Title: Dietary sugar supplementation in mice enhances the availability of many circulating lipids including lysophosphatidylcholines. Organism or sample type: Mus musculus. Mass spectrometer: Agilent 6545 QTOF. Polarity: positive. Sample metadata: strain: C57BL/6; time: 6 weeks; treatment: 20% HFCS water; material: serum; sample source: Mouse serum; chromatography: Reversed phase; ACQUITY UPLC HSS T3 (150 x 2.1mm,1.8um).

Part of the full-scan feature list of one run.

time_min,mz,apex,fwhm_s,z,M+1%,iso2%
24.76,273.3,1.8e3,6,1,27,-
24.76,205.2,1.4e3,6,-,-,-
24.76,313.3,1.1e3,7,1,28,-
24.76,221.2,1.0e3,6,-,-,-
24.76,992.9,6.9e2,5,-,-,-
24.76,173.1,6.0e2,5,-,-,-
24.76,255.2,5.8e2,6,-,-,-
24.76,191.2,5.7e2,7,-,-,-
24.76,1302.2,5.3e2,4,1,90,-
24.76,249.3,3.7e2,4,-,-,-
24.77,165.2,1.4e3,6,-,-,-
24.77,207.2,1.0e3,7,-,-,-
24.77,187.1,7.9e2,5,-,-,-
24.77,271.2,6.6e2,5,-,-,-
24.77,230.2,6.5e2,4,-,-,-
24.78,219.2,1.8e3,6,-,-,-
24.78,179.2,1.4e3,5,-,-,-
24.78,737.7,1.2e3,4,1,57,-
24.78,245.2,1.0e3,7,-,-,-
24.78,720.7,9.7e2,10,-,-,-
24.78,792.6,4.3e2,77,-,-,-
24.78,664.5,2.5e2,4,-,-,-
24.79,235.2,8.3e2,5,-,-,-
24.79,966.9,8.1e2,5,1,56,-
24.79,1294.2,6.7e2,4,-,-,-
24.79,231.2,5.3e2,5,-,-,-
24.79,1293.2,4.9e2,5,-,-,-
24.79,367.3,4.0e2,4,-,-,-
24.79,391.3,3.9e2,4,-,-,-
24.79,722.6,2.5e2,5,-,-,-
24.79,163.1,1.5e3,4,-,-,-
24.79,150.1,6.2e2,6,-,-,-
24.79,190.2,5.7e2,5,-,-,-
24.79,257.3,3.9e2,3,-,-,-
24.79,864.5,2.9e2,7,-,-,-
24.79,678.5,2.8e2,3,-,-,-
24.81,993.9,6.3e2,7,1,73,-
24.81,689.6,3.4e2,4,-,-,-
24.82,482.4,3.7e2,11,-,-,-
24.83,908.6,2.7e2,9,-,-,-
24.84,904.9,6.1e2,6,1,86,-
24.84,634.5,3.4e2,8,-,-,-
24.84,429.4,1.2e3,8,1,43,-
24.84,878.9,9.9e2,5,1,66,-
24.84,1272.2,6.1e2,4,1,110,-
24.85,876.8,2.9e2,3,-,-,-
24.86,656.4,2.6e2,6,-,-,-
24.87,948.9,1.6e3,5,1,52,21
24.87,974.9,1.2e3,5,1,79,30
24.87,1045.0,5.1e2,13,1,90,-
24.87,1000.9,4.2e2,5,1,63,-
24.88,834.8,5.4e2,5,1,55,-
24.88,1019.0,6.8e2,6,-,-,-
24.89,283.3,1.4e3,8,-,-,-
24.89,284.3,6.6e2,34,-,-,-
24.89,860.8,5.4e2,4,1,67,-
24.89,836.6,3.5e2,5,-,-,-
24.89,876.8,3.2e2,2,-,-,-
24.90,1034.0,6.4e2,9,1,89,-
24.90,722.5,3.3e2,2,-,-,-
24.90,930.9,2.9e2,3,-,-,-
24.91,256.3,1.8e3,33,-,-,-
24.91,923.8,6.9e2,6,-,-,-
24.91,1029.0,5.7e2,7,1,62,-
24.91,765.6,4.9e2,121,-,-,-
24.92,1003.0,1.8e3,6,1,66,20
24.93,1015.0,1.4e3,6,1,71,-
24.93,301.3,3.7e2,3,-,-,-
24.93,950.9,3.2e2,5,-,-,-
24.93,593.6,9.4e2,5,1,37,-
24.93,619.6,7.8e2,6,1,56,-
24.93,924.8,5.2e2,7,-,-,-
24.93,875.8,5.2e2,5,1,55,-
24.93,1048.0,4.8e2,8,-,-,-
24.93,970.9,4.7e2,6,1,96,-
24.93,1352.2,4.2e2,3,1,83,-
24.93,1340.2,3.1e2,4,-,-,-
24.93,678.5,2.4e2,4,-,-,-
24.94,897.8,8.8e2,5,1,60,-
24.95,866.9,7.3e2,5,1,68,-
24.96,1059.0,6.3e2,7,-,-,-
24.96,936.9,6.2e2,5,1,63,-
24.96,1021.9,2.8e2,4,-,-,-
24.97,283.3,1.4e3,5,-,-,-
24.97,478.4,4.6e2,53,-,-,-
24.97,1073.0,3.2e2,8,-,-,-
24.98,1033.0,7.2e2,4,-,-,-
24.98,656.6,4.6e2,9,-,-,-
24.98,239.2,4.6e2,12,-,-,-
24.98,1047.0,2.9e2,7,-,-,-
24.98,1060.0,5.5e2,7,-,-,-
24.98,744.5,3.3e2,6,-,-,-
24.98,634.5,2.8e2,4,-,-,-
24.98,836.6,2.8e2,4,-,-,-
24.99,933.9,5.2e2,4,-,-,-
25.00,590.4,3.0e2,3,-,-,-
25.01,936.6,4.3e2,111,-,-,-
25.01,257.3,3.6e2,15,-,-,-
25.03,696.7,1.4e3,8,-,-,-
25.03,932.9,5.8e2,5,-,-,-
